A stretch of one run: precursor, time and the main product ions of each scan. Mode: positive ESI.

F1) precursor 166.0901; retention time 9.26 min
moz 107.057 | y 4 / moz 108.046 | y 2 / moz 124.087 | y 100 / moz 125.077 | y 6 / moz 126.078 | y 2 / moz 147.089 | y 3
moz 148.088 | y 8 / moz 149.074 | y 3

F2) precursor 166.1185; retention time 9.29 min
moz 83.059 | y 2 / moz 84.044 | y 3 / moz 92.089 | y 3 / moz 107.060 | y 5 / moz 107.969 | y 3 / moz 123.093 | y 4
moz 124.087 | y 100 / moz 125.081 | y 14 / moz 137.102 | y 2 / moz 148.090 | y 9 / moz 149.079 | y 5 / moz 151.017 | y 3

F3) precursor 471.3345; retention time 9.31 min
moz 109.062 | y 6 / moz 121.089 | y 6 / moz 148.011 | y 7 / moz 155.107 | y 8 / moz 158.973 | y 10 / moz 173.989 | y 10
moz 183.060 | y 6 / moz 191.010 | y 12 / moz 224.094 | y 5 / moz 225.095 | y 6 / moz 233.027 | y 11 / moz 234.027 | y 8
moz 237.963 | y 5 / moz 258.018 | y 8 / moz 265.157 | y 13 / moz 296.847 | y 6 / moz 298.008 | y 6 / moz 300.917 | y 7
moz 331.021 | y 6 / moz 332.954 | y 9 / moz 343.014 | y 6 / moz 345.247 | y 6 / moz 346.254 | y 6 / moz 425.867 | y 7
moz 468.329 | y 10 / moz 469.314 | y 8 / moz 469.363 | y 8 / moz 471.330 | y 100

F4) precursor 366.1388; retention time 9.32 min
moz 80.944 | y 21 / moz 90.975 | y 30 / moz 132.984 | y 19 / moz 136.968 | y 13 / moz 142.065 | y 14 / moz 162.998 | y 29
moz 165.086 | y 15 / moz 184.868 | y 19 / moz 185.887 | y 15 / moz 198.071 | y 19 / moz 230.987 | y 19 / moz 247.124 | y 19
moz 252.876 | y 14 / moz 277.136 | y 20 / moz 293.126 | y 22 / moz 297.139 | y 16 / moz 299.940 | y 24 / moz 304.085 | y 20
moz 305.104 | y 18 / moz 306.211 | y 12 / moz 307.110 | y 16 / moz 311.172 | y 22 / moz 320.188 | y 16 / moz 321.907 | y 26
moz 337.225 | y 21 / moz 364.137 | y 16 / moz 364.179 | y 14 / moz 366.141 | y 100

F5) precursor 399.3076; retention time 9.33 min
moz 90.975 | y 3 / moz 107.965 | y 3 / moz 122.017 | y 3 / moz 132.987 | y 3 / moz 149.088 | y 3 / moz 158.963 | y 6
moz 168.035 | y 3 / moz 170.963 | y 3 / moz 194.071 | y 4 / moz 226.877 | y 3 / moz 226.953 | y 3 / moz 230.135 | y 3
moz 233.026 | y 5 / moz 233.069 | y 3 / moz 243.156 | y 3 / moz 255.004 | y 5 / moz 263.959 | y 9 / moz 272.134 | y 3
moz 293.828 | y 4 / moz 302.802 | y 3 / moz 318.992 | y 4 / moz 335.163 | y 3 / moz 355.011 | y 4 / moz 397.187 | y 4
moz 397.216 | y 6 / moz 397.301 | y 3 / moz 397.438 | y 4 / moz 399.310 | y 100

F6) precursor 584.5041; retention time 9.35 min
moz 81.007 | y 13 / moz 165.167 | y 13 / moz 168.990 | y 14 / moz 212.007 | y 15 / moz 227.201 | y 14 / moz 247.239 | y 22
moz 263.955 | y 23 / moz 264.049 | y 16 / moz 265.255 | y 20 / moz 268.829 | y 19 / moz 283.017 | y 19 / moz 283.266 | y 13
moz 288.942 | y 13 / moz 321.913 | y 17 / moz 323.155 | y 16 / moz 331.946 | y 23 / moz 346.784 | y 15 / moz 351.182 | y 14
moz 368.961 | y 25 / moz 379.811 | y 13 / moz 386.971 | y 14 / moz 415.136 | y 14 / moz 449.299 | y 17 / moz 468.878 | y 16
moz 542.566 | y 13 / moz 582.285 | y 30 / moz 582.370 | y 100 / moz 582.859 | y 33

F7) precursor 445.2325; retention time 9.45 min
moz 87.974 | y 8 / moz 95.086 | y 10 / moz 107.969 | y 9 / moz 179.067 | y 10 / moz 179.150 | y 10 / moz 184.894 | y 8
moz 194.082 | y 7 / moz 195.978 | y 9 / moz 206.892 | y 7 / moz 226.932 | y 7 / moz 237.098 | y 7 / moz 244.837 | y 7
moz 249.224 | y 8 / moz 257.137 | y 8 / moz 276.042 | y 12 / moz 295.900 | y 8 / moz 308.971 | y 7 / moz 319.158 | y 7
moz 331.950 | y 10 / moz 357.158 | y 8 / moz 379.830 | y 11 / moz 388.145 | y 12 / moz 399.206 | y 13 / moz 399.233 | y 16
moz 420.737 | y 7 / moz 443.246 | y 14 / moz 443.334 | y 100 / moz 443.401 | y 10

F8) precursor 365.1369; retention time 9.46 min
moz 85.031 | y 3 / moz 90.976 | y 7 / moz 96.050 | y 3 / moz 123.041 | y 3 / moz 137.096 | y 3 / moz 158.965 | y 16
moz 162.995 | y 3 / moz 165.066 | y 3 / moz 166.047 | y 3 / moz 170.034 | y 4 / moz 193.067 | y 3 / moz 193.088 | y 3
moz 197.065 | y 4 / moz 210.098 | y 4 / moz 216.940 | y 3 / moz 224.108 | y 3 / moz 226.944 | y 5 / moz 275.166 | y 2
moz 281.096 | y 3 / moz 295.153 | y 2 / moz 295.777 | y 3 / moz 303.162 | y 5 / moz 320.094 | y 2 / moz 336.035 | y 2
moz 363.145 | y 4 / moz 363.175 | y 5 / moz 363.208 | y 3 / moz 365.133 | y 100

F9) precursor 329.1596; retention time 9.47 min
moz 87.977 | y 7 / moz 90.976 | y 19 / moz 95.051 | y 6 / moz 123.044 | y 8 / moz 147.001 | y 6 / moz 148.011 | y 5
moz 149.057 | y 14 / moz 158.965 | y 8 / moz 158.986 | y 9 / moz 165.113 | y 6 / moz 181.088 | y 5 / moz 183.049 | y 8
moz 190.021 | y 5 / moz 195.062 | y 6 / moz 207.128 | y 13 / moz 222.995 | y 9 / moz 255.126 | y 7 / moz 261.079 | y 6
moz 263.955 | y 8 / moz 293.168 | y 5 / moz 293.206 | y 6 / moz 294.216 | y 6 / moz 309.233 | y 6 / moz 310.185 | y 7
moz 327.140 | y 6 / moz 327.186 | y 12 / moz 327.236 | y 8 / moz 329.156 | y 100

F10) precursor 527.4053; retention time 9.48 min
moz 85.103 | y 4 / moz 137.096 | y 4 / moz 184.886 | y 6 / moz 191.023 | y 4 / moz 226.054 | y 3 / moz 226.918 | y 4
moz 226.952 | y 6 / moz 236.247 | y 5 / moz 245.146 | y 38 / moz 250.253 | y 7 / moz 264.271 | y 6 / moz 272.963 | y 4
moz 327.228 | y 40 / moz 328.227 | y 10 / moz 351.321 | y 4 / moz 456.902 | y 5 / moz 485.194 | y 4 / moz 506.227 | y 4
moz 506.500 | y 7 / moz 507.503 | y 5 / moz 524.322 | y 4 / moz 524.596 | y 5 / moz 524.832 | y 6 / moz 525.216 | y 6
moz 525.258 | y 6 / moz 525.290 | y 8 / moz 525.340 | y 6 / moz 527.406 | y 100

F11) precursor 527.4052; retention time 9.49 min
moz 95.044 | y 2 / moz 109.098 | y 2 / moz 125.019 | y 4 / moz 144.912 | y 3 / moz 152.963 | y 2 / moz 162.909 | y 3
moz 164.112 | y 2 / moz 204.882 | y 3 / moz 238.279 | y 3 / moz 245.148 | y 26 / moz 246.152 | y 4 / moz 247.151 | y 4
moz 250.252 | y 13 / moz 251.131 | y 3 / moz 264.246 | y 2 / moz 269.289 | y 2 / moz 273.185 | y 2 / moz 315.193 | y 5
moz 327.230 | y 52 / moz 328.233 | y 6 / moz 483.313 | y 2 / moz 506.496 | y 5 / moz 511.383 | y 2 / moz 524.334 | y 2
moz 525.274 | y 4 / moz 525.346 | y 3 / moz 525.460 | y 3 / moz 527.404 | y 100

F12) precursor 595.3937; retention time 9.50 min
moz 81.032 | y 8 / moz 90.972 | y 5 / moz 124.086 | y 6 / moz 127.097 | y 6 / moz 133.083 | y 9 / moz 164.924 | y 5
moz 191.146 | y 5 / moz 211.086 | y 5 / moz 232.912 | y 5 / moz 245.122 | y 5 / moz 245.151 | y 27 / moz 259.133 | y 5
moz 282.276 | y 5 / moz 324.187 | y 6 / moz 327.228 | y 62 / moz 328.230 | y 12 / moz 341.324 | y 6 / moz 495.260 | y 6
moz 526.247 | y 5 / moz 527.409 | y 100 / moz 528.408 | y 39 / moz 529.417 | y 8 / moz 547.362 | y 5 / moz 575.494 | y 5
moz 592.528 | y 21 / moz 593.287 | y 8 / moz 593.348 | y 11 / moz 595.390 | y 28

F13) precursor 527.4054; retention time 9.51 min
moz 158.967 | y 3 / moz 166.890 | y 6 / moz 181.102 | y 4 / moz 195.099 | y 3 / moz 195.974 | y 6 / moz 205.048 | y 4
moz 206.143 | y 5 / moz 226.107 | y 4 / moz 245.154 | y 12 / moz 246.160 | y 6 / moz 251.135 | y 5 / moz 264.273 | y 5
moz 265.272 | y 4 / moz 279.116 | y 3 / moz 286.182 | y 4 / moz 291.157 | y 4 / moz 321.916 | y 3 / moz 327.230 | y 44
moz 328.234 | y 11 / moz 339.134 | y 4 / moz 341.217 | y 3 / moz 436.929 | y 6 / moz 441.332 | y 4 / moz 455.210 | y 3
moz 490.763 | y 3 / moz 506.506 | y 3 / moz 525.307 | y 5 / moz 527.408 | y 100

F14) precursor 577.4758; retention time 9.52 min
moz 81.032 | y 10 / moz 87.045 | y 14 / moz 171.136 | y 11 / moz 174.952 | y 8 / moz 175.134 | y 9 / moz 233.025 | y 10
moz 258.159 | y 9 / moz 273.203 | y 8 / moz 273.915 | y 8 / moz 281.247 | y 8 / moz 310.978 | y 9 / moz 311.149 | y 10
moz 316.197 | y 11 / moz 349.271 | y 8 / moz 352.232 | y 9 / moz 410.000 | y 8 / moz 452.046 | y 9 / moz 473.245 | y 10
moz 476.345 | y 13 / moz 519.443 | y 9 / moz 533.956 | y 9 / moz 574.305 | y 11 / moz 574.388 | y 10 / moz 574.470 | y 16
moz 575.384 | y 40 / moz 575.428 | y 43 / moz 575.475 | y 16 / moz 577.476 | y 100

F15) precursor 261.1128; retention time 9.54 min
moz 90.980 | y 100 / moz 122.073 | y 34 / moz 124.085 | y 30 / moz 125.036 | y 66 / moz 126.035 | y 55 / moz 150.068 | y 53
moz 158.965 | y 45 / moz 192.103 | y 32 / moz 210.881 | y 58 / moz 222.976 | y 55 / moz 242.057 | y 51

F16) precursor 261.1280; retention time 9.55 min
moz 80.947 | y 86 / moz 90.977 | y 100 / moz 126.028 | y 48 / moz 136.086 | y 30 / moz 154.112 | y 42 / moz 160.074 | y 24
moz 174.128 | y 31 / moz 179.111 | y 37 / moz 192.006 | y 34 / moz 201.110 | y 23 / moz 202.110 | y 30 / moz 204.124 | y 34
moz 206.127 | y 38 / moz 218.138 | y 35 / moz 230.152 | y 24 / moz 231.123 | y 31

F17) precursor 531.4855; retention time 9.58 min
moz 90.976 | y 15 / moz 127.972 | y 3 / moz 131.005 | y 2 / moz 158.963 | y 3 / moz 165.127 | y 2 / moz 184.880 | y 2
moz 190.024 | y 3 / moz 209.038 | y 2 / moz 214.997 | y 2 / moz 216.940 | y 3 / moz 226.950 | y 16 / moz 235.969 | y 2
moz 258.045 | y 2 / moz 273.035 | y 2 / moz 293.155 | y 2 / moz 298.982 | y 3 / moz 305.137 | y 2 / moz 317.882 | y 3
moz 368.958 | y 3 / moz 383.977 | y 2 / moz 393.015 | y 2 / moz 395.190 | y 2 / moz 461.385 | y 2 / moz 465.221 | y 3
moz 528.412 | y 4 / moz 529.369 | y 5 / moz 529.462 | y 3 / moz 531.485 | y 100

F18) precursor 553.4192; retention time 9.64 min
moz 87.044 | y 6 / moz 90.977 | y 8 / moz 109.099 | y 6 / moz 158.960 | y 9 / moz 159.129 | y 8 / moz 171.101 | y 6
moz 184.880 | y 6 / moz 255.264 | y 7 / moz 273.180 | y 22 / moz 277.977 | y 8 / moz 284.808 | y 7 / moz 297.335 | y 6
moz 298.352 | y 14 / moz 325.210 | y 37 / moz 356.145 | y 5 / moz 359.236 | y 7 / moz 391.466 | y 6 / moz 394.891 | y 5
moz 406.335 | y 6 / moz 415.154 | y 6 / moz 437.278 | y 8 / moz 461.369 | y 13 / moz 494.219 | y 6 / moz 550.630 | y 100
moz 551.354 | y 7 / moz 551.488 | y 6 / moz 551.631 | y 39 / moz 553.422 | y 47

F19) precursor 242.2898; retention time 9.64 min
moz 85.107 | y 36 / moz 107.968 | y 100 / moz 139.115 | y 41 / moz 143.124 | y 41 / moz 195.977 | y 19 / moz 202.112 | y 21

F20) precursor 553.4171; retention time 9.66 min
moz 87.043 | y 10 / moz 133.091 | y 6 / moz 170.030 | y 7 / moz 193.114 | y 6 / moz 203.137 | y 7 / moz 211.100 | y 6
moz 244.165 | y 6 / moz 266.149 | y 7 / moz 273.178 | y 10 / moz 284.307 | y 7 / moz 298.348 | y 7 / moz 300.328 | y 7
moz 324.006 | y 8 / moz 325.217 | y 7 / moz 351.152 | y 6 / moz 353.994 | y 7 / moz 359.219 | y 6 / moz 404.171 | y 7
moz 457.287 | y 6 / moz 461.393 | y 7 / moz 511.022 | y 6 / moz 531.335 | y 7 / moz 538.523 | y 7 / moz 550.575 | y 10
moz 550.635 | y 100 / moz 551.352 | y 13 / moz 551.640 | y 42 / moz 553.419 | y 33

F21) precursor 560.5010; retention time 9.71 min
moz 90.977 | y 3 / moz 133.102 | y 3 / moz 139.152 | y 3 / moz 158.963 | y 4 / moz 161.133 | y 3 / moz 165.128 | y 5
moz 183.138 | y 4 / moz 184.047 | y 3 / moz 192.023 | y 3 / moz 222.990 | y 3 / moz 226.195 | y 3 / moz 226.784 | y 3
moz 226.952 | y 4 / moz 281.249 | y 5 / moz 301.017 | y 4 / moz 321.009 | y 3 / moz 337.109 | y 4 / moz 363.289 | y 3
moz 371.126 | y 6 / moz 406.323 | y 3 / moz 469.046 | y 4 / moz 495.292 | y 3 / moz 497.256 | y 4 / moz 515.305 | y 4
moz 557.413 | y 4 / moz 558.187 | y 3 / moz 558.481 | y 3 / moz 560.500 | y 100

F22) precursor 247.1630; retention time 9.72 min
moz 83.060 | y 5 / moz 87.975 | y 3 / moz 110.096 | y 4 / moz 124.087 | y 100 / moz 125.092 | y 12 / moz 145.939 | y 3
moz 148.086 | y 12 / moz 163.124 | y 4 / moz 189.119 | y 8 / moz 199.099 | y 5 / moz 199.999 | y 4 / moz 200.979 | y 4
moz 206.147 | y 2

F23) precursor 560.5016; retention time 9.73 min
moz 83.084 | y 2 / moz 90.975 | y 2 / moz 93.065 | y 2 / moz 105.002 | y 2 / moz 149.140 | y 2 / moz 185.150 | y 3
moz 191.063 | y 1 / moz 191.180 | y 2 / moz 192.079 | y 2 / moz 195.978 | y 1 / moz 226.953 | y 5 / moz 246.229 | y 2
moz 263.231 | y 1 / moz 282.275 | y 2 / moz 322.935 | y 1 / moz 326.877 | y 1 / moz 337.116 | y 2 / moz 357.180 | y 2
moz 368.956 | y 2 / moz 383.170 | y 2 / moz 447.397 | y 2 / moz 469.315 | y 2 / moz 515.327 | y 2 / moz 557.295 | y 2
moz 557.380 | y 3 / moz 557.446 | y 3 / moz 558.379 | y 3 / moz 560.500 | y 100

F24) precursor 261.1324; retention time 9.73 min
moz 87.980 | y 5 / moz 90.978 | y 21 / moz 91.972 | y 4 / moz 123.042 | y 5 / moz 126.025 | y 19 / moz 148.007 | y 6
moz 150.067 | y 5 / moz 150.107 | y 8 / moz 183.102 | y 5 / moz 189.092 | y 5 / moz 192.121 | y 4 / moz 198.885 | y 5
moz 215.150 | y 7 / moz 220.147 | y 3 / moz 245.099 | y 5 / moz 261.132 | y 100

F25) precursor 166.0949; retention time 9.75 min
moz 83.058 | y 4 / moz 107.063 | y 5 / moz 124.087 | y 100 / moz 125.069 | y 6 / moz 125.091 | y 7 / moz 126.068 | y 2
moz 148.088 | y 4

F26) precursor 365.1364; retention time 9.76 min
moz 90.978 | y 14 / moz 111.079 | y 3 / moz 137.098 | y 4 / moz 148.009 | y 2 / moz 151.031 | y 3 / moz 158.966 | y 9
moz 159.125 | y 4 / moz 166.152 | y 5 / moz 179.076 | y 4 / moz 209.856 | y 5 / moz 217.114 | y 4 / moz 225.076 | y 3
moz 226.956 | y 12 / moz 233.955 | y 4 / moz 261.147 | y 3 / moz 265.006 | y 3 / moz 291.154 | y 4 / moz 305.145 | y 3
moz 306.187 | y 3 / moz 311.109 | y 3 / moz 359.956 | y 4 / moz 361.410 | y 3 / moz 362.153 | y 3 / moz 363.152 | y 5
moz 363.248 | y 3 / moz 365.138 | y 100

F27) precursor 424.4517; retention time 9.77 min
moz 90.977 | y 31 / moz 99.082 | y 8 / moz 123.046 | y 15 / moz 138.059 | y 9 / moz 147.013 | y 8 / moz 155.012 | y 7
moz 165.091 | y 7 / moz 166.061 | y 7 / moz 179.046 | y 8 / moz 185.190 | y 7 / moz 191.065 | y 8 / moz 195.126 | y 11
moz 200.200 | y 14 / moz 211.095 | y 7 / moz 221.114 | y 7 / moz 222.120 | y 7 / moz 228.236 | y 11 / moz 251.103 | y 7
moz 256.012 | y 11 / moz 307.150 | y 7 / moz 307.255 | y 7 / moz 341.158 | y 8 / moz 351.109 | y 7 / moz 355.285 | y 8
moz 361.123 | y 9 / moz 362.157 | y 7 / moz 406.153 | y 7 / moz 424.453 | y 100

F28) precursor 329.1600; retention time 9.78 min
moz 90.971 | y 19 / moz 95.043 | y 8 / moz 137.059 | y 9 / moz 139.037 | y 5 / moz 148.009 | y 6 / moz 149.056 | y 12
moz 155.101 | y 12 / moz 158.963 | y 15 / moz 159.964 | y 5 / moz 171.141 | y 7 / moz 191.907 | y 10 / moz 217.983 | y 9
moz 225.078 | y 8 / moz 229.090 | y 8 / moz 231.121 | y 6 / moz 237.143 | y 9 / moz 240.047 | y 6 / moz 260.949 | y 8
moz 262.917 | y 7 / moz 262.994 | y 7 / moz 263.964 | y 6 / moz 277.234 | y 8 / moz 283.154 | y 6 / moz 287.078 | y 6
moz 327.134 | y 7 / moz 327.208 | y 6 / moz 329.158 | y 100

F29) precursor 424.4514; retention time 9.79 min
moz 85.025 | y 3 / moz 90.977 | y 12 / moz 101.067 | y 3 / moz 123.043 | y 2 / moz 129.117 | y 3 / moz 147.075 | y 3
moz 153.064 | y 3 / moz 156.835 | y 4 / moz 163.085 | y 3 / moz 181.171 | y 3 / moz 187.999 | y 2 / moz 195.970 | y 4
moz 200.193 | y 4 / moz 218.926 | y 3 / moz 223.076 | y 3 / moz 229.010 | y 2 / moz 239.153 | y 2 / moz 256.266 | y 3
moz 279.142 | y 3 / moz 285.197 | y 3 / moz 296.330 | y 2 / moz 305.179 | y 4 / moz 357.193 | y 4 / moz 365.186 | y 3
moz 405.238 | y 2 / moz 405.352 | y 4 / moz 422.448 | y 3 / moz 424.449 | y 100

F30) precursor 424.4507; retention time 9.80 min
moz 82.944 | y 3 / moz 90.975 | y 7 / moz 120.990 | y 5 / moz 146.985 | y 3 / moz 149.123 | y 3 / moz 158.971 | y 7
moz 162.055 | y 4 / moz 175.073 | y 3 / moz 181.082 | y 3 / moz 188.118 | y 3 / moz 219.071 | y 6 / moz 223.119 | y 11
moz 226.206 | y 3 / moz 228.229 | y 4 / moz 228.278 | y 4 / moz 233.123 | y 4 / moz 237.112 | y 3 / moz 239.260 | y 3
moz 277.121 | y 6 / moz 284.297 | y 4 / moz 288.071 | y 4 / moz 307.996 | y 3 / moz 315.261 | y 3 / moz 357.262 | y 4
moz 363.203 | y 4 / moz 422.199 | y 5 / moz 422.228 | y 4 / moz 424.453 | y 100

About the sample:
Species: Homo sapiens
Acquired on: impact
Material: feces
Extract: ethanol-water (9:1)
Clinical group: healthy
Time: day 2
Method: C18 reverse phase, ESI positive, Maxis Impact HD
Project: Malawi Legume Study
Tags: Stool, metabolomics
